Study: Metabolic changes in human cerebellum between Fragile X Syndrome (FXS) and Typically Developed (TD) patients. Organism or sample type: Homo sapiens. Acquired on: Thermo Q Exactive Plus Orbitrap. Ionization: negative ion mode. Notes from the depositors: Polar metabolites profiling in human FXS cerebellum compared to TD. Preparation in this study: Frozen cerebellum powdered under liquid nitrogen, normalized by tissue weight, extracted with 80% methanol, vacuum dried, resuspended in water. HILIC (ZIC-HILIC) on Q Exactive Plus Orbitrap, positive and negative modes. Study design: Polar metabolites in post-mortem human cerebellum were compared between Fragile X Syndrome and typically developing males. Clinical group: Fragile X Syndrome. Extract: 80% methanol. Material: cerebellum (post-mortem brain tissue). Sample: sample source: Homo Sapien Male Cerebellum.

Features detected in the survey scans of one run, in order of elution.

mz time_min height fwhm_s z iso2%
166.061 3.11 3.3e4 12 - -
186.114 3.11 3.1e4 37 - -
178.050 3.11 3.0e4 22 - -
201.077 3.11 2.8e4 7 - -
203.093 3.11 2.5e4 6 - -
183.067 3.11 1.8e4 6 - -
495.497 3.14 2.0e4 34 - -
192.049 3.16 3.0e4 19 - -
230.105 3.16 2.2e4 7 - -
100.984 3.21 1.3e5 18 - -
130.040 3.24 1.4e5 6 - -
164.082 3.24 3.2e4 13 - -
226.073 3.24 2.2e4 7 - -
111.044 3.24 2.2e4 44 - -
168.102 3.24 1.8e4 13 - -
229.084 3.24 2.6e4 7 - -
242.105 3.24 2.0e4 10 - -
252.101 3.24 2.0e4 5 - -
121.040 3.26 1.8e5 15 1 -
163.062 3.26 1.4e5 18 - -
144.056 3.26 7.2e4 12 - -
172.062 3.26 6.7e4 10 - -
213.089 3.26 5.6e4 12 - -
216.089 3.26 5.0e4 12 - -
201.078 3.26 5.0e4 12 - -
184.062 3.26 4.0e4 4 - -
214.073 3.26 3.6e4 6 - -
239.105 3.26 3.1e4 5 - -
174.078 3.26 3.1e4 12 - -
188.093 3.26 2.9e4 34 - -
188.035 3.26 2.9e4 16 - -
191.093 3.26 2.8e4 12 - -
243.100 3.26 2.5e4 4 - -
227.105 3.26 2.4e4 4 - -
93.016 3.26 2.1e4 26 - -
230.068 3.26 1.8e4 3 - -
255.100 3.27 2.3e4 9 - -
241.084 3.27 1.8e4 9 - -
120.065 3.29 1.0e5 32 - -
917.982 3.29 5.3e4 15 2 -
135.044 3.29 3.5e4 138 - -
169.086 3.29 3.2e4 29 - -
289.980 3.29 2.2e4 24 - -
263.104 3.31 4.0e4 25 - -
170.081 3.31 2.6e4 25 - -
158.892 3.31 2.6e4 12 - -
213.149 3.31 2.2e4 35 - -
136.051 3.33 1.7e5 16 - -
133.051 3.33 1.3e5 18 - -
177.077 3.33 8.5e4 18 - -
189.077 3.33 7.9e4 13 - -
111.055 3.33 6.8e4 12 - -
227.140 3.33 6.6e4 66 - -
108.019 3.33 6.0e4 12 - -
917.482 3.33 5.7e4 21 1 -
96.055 3.33 5.1e4 12 - -
150.030 3.33 4.0e4 10 - -
97.028 3.33 3.5e4 10 - -
160.948 3.33 3.5e4 48 - -
204.089 3.33 3.4e4 10 - -
127.050 3.33 3.3e4 18 - -
135.067 3.33 3.2e4 10 - -
211.073 3.33 2.7e4 10 - -
240.089 3.33 2.2e4 7 - -
223.074 3.33 2.2e4 4 - -
225.089 3.34 5.3e4 6 - -
230.105 3.34 2.7e4 12 - -
224.094 3.34 2.3e4 10 - -
232.084 3.34 1.9e4 18 - -
266.116 3.34 1.9e4 12 - -
148.051 3.36 1.8e5 18 - -
171.067 3.36 1.7e5 19 - -
157.051 3.36 1.7e5 12 - -
120.056 3.36 1.7e5 16 - -
150.066 3.36 1.5e5 18 - -
82.029 3.36 1.5e5 12 - -
92.024 3.36 1.5e5 18 - -
123.055 3.36 1.5e5 19 - -
186.078 3.36 1.4e5 12 - -
105.045 3.36 1.4e5 18 - -
101.060 3.36 1.3e5 50 - -
159.067 3.36 1.3e5 19 - -
147.067 3.36 1.1e5 12 - -
124.050 3.36 1.1e5 18 - -
162.066 3.36 9.9e4 12 - -
122.035 3.36 9.8e4 18 - -
198.078 3.36 9.2e4 12 - -
107.024 3.36 8.9e4 18 - -
138.066 3.36 8.4e4 10 - -
173.082 3.36 8.3e4 19 - -
114.018 3.36 8.0e4 12 - -
125.035 3.36 7.7e4 10 - -
165.077 3.36 6.6e4 12 - -
149.046 3.36 6.3e4 18 - -
110.035 3.36 6.2e4 18 - -
160.051 3.36 5.4e4 12 - -
134.071 3.36 5.0e4 13 - -
97.039 3.36 4.8e4 13 - -
161.082 3.36 4.8e4 18 - -
164.046 3.36 4.5e4 13 - -
